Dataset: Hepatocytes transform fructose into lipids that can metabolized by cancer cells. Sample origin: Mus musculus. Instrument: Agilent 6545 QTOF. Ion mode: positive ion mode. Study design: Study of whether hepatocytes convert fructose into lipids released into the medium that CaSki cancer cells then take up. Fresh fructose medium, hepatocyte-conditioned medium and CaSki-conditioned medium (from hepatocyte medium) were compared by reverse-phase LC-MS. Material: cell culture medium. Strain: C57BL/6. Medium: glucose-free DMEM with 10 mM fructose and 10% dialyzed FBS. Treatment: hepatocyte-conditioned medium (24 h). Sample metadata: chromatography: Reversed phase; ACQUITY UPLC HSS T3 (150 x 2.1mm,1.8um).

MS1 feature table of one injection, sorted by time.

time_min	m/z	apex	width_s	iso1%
12.42	434.8	3.1e2	5	-
12.43	412.9	3.5e2	8	-
12.43	654.8	2.8e2	5	-
12.44	748.7	2.6e2	9	-
12.45	792.8	5.1e2	26	-
12.45	704.5	2.9e2	20	-
12.45	550.9	2.7e2	4	-
12.46	528.4	4.3e2	8	-
12.50	286.9	3.4e2	6	-
12.50	880.7	3.1e2	18	-
12.53	892.5	3.3e2	5	-
12.55	572.4	4.1e2	24	-
12.55	760.5	3.9e2	13	-
12.57	434.8	4.6e2	19	-
12.58	654.8	2.8e2	7	-
12.61	440.4	2.8e2	4	-
12.61	684.6	3.7e2	4	-
12.61	858.7	3.7e2	22	-
12.62	528.4	3.9e2	5	-
12.62	642.4	3.8e2	3	-
12.63	596.5	4.3e2	7	-
12.64	430.4	3.7e2	5	-
12.64	892.5	2.6e2	6	-
12.64	902.7	2.5e2	3	-
12.65	660.5	3.3e2	16	-
12.66	712.5	4.9e2	4	-
12.66	478.4	2.8e2	4	-
12.67	302.2	4.4e2	5	-
12.68	1094.9	4.4e2	8	-
12.68	593.6	3.9e2	4	-
12.69	236.9	5.4e2	7	-
12.69	281.3	2.7e2	4	-
12.70	329.2	3.5e2	4	-
12.71	286.9	3.4e2	12	-
12.71	792.8	4.7e2	30	-
12.71	654.8	2.8e2	4	-
12.72	1095.1	3.1e2	7	-
12.72	440.4	3.0e2	4	-
12.73	412.9	3.2e2	2	-
12.76	593.6	4.0e2	6	-
12.78	456.8	2.8e2	4	-
12.80	265.3	4.2e2	5	-
12.80	858.7	3.4e2	3	-
12.81	213.2	4.7e2	3	-
12.81	209.2	5.2e2	3	-
12.81	224.9	5.0e2	31	-
12.81	195.2	4.1e2	4	-
12.82	163.1	5.5e2	9	-
12.82	177.2	4.8e2	4	-
12.82	237.2	3.2e2	3	-
12.82	205.2	3.1e2	3	-
12.82	574.2	3.0e2	4	-
12.83	514.3	5.1e2	5	-
12.83	167.1	5.0e2	7	-
12.83	181.2	4.6e2	4	-
12.83	484.4	3.7e2	38	-
12.84	153.1	4.9e2	6	-
12.84	617.6	3.1e2	8	-
12.85	593.6	3.6e2	8	-
12.85	660.5	3.4e2	18	-
12.85	223.2	2.7e2	4	-
12.89	672.4	3.3e2	3	-
12.91	704.5	3.9e2	5	-
12.93	434.8	3.7e2	8	-
12.95	290.3	5.2e2	13	-
12.97	654.8	3.0e2	5	-
12.99	748.6	3.2e2	8	-
12.99	936.6	3.0e2	4	-
13.00	704.5	2.7e2	7	-
13.05	236.9	3.5e2	4	-
13.10	456.8	4.2e2	21	-
13.10	880.7	3.1e2	10	-
13.11	858.7	3.4e2	28	-
13.13	434.8	3.8e2	3	-
13.13	236.9	2.4e2	3	-
13.14	796.6	2.9e2	8	-
13.15	892.5	3.2e2	25	-
13.16	704.5	3.2e2	3	-
13.18	836.8	4.0e2	40	-
13.20	254.2	4.8e2	6	-
13.20	226.2	4.3e2	4	-
13.20	156.1	4.2e2	6	-
13.20	184.2	3.8e2	6	-
13.20	792.8	3.1e2	4	-
13.20	170.2	3.8e2	5	-
13.21	303.3	4.4e2	7	-
13.21	814.8	4.3e2	23	-
13.21	198.2	4.1e2	9	-
13.21	212.2	3.9e2	3	-
13.21	412.9	3.1e2	3	-
13.23	214.9	3.1e2	4	-
13.24	484.8	2.7e2	5	-
13.27	625.4	5.2e2	5	-
13.28	442.3	3.6e2	5	-
13.29	726.5	5.0e2	5	-
13.29	669.4	4.0e2	3	-
13.31	682.8	5.5e2	182	-
13.31	792.8	3.9e2	2	-
13.32	704.5	3.8e2	9	-
13.33	374.9	3.9e2	14	-
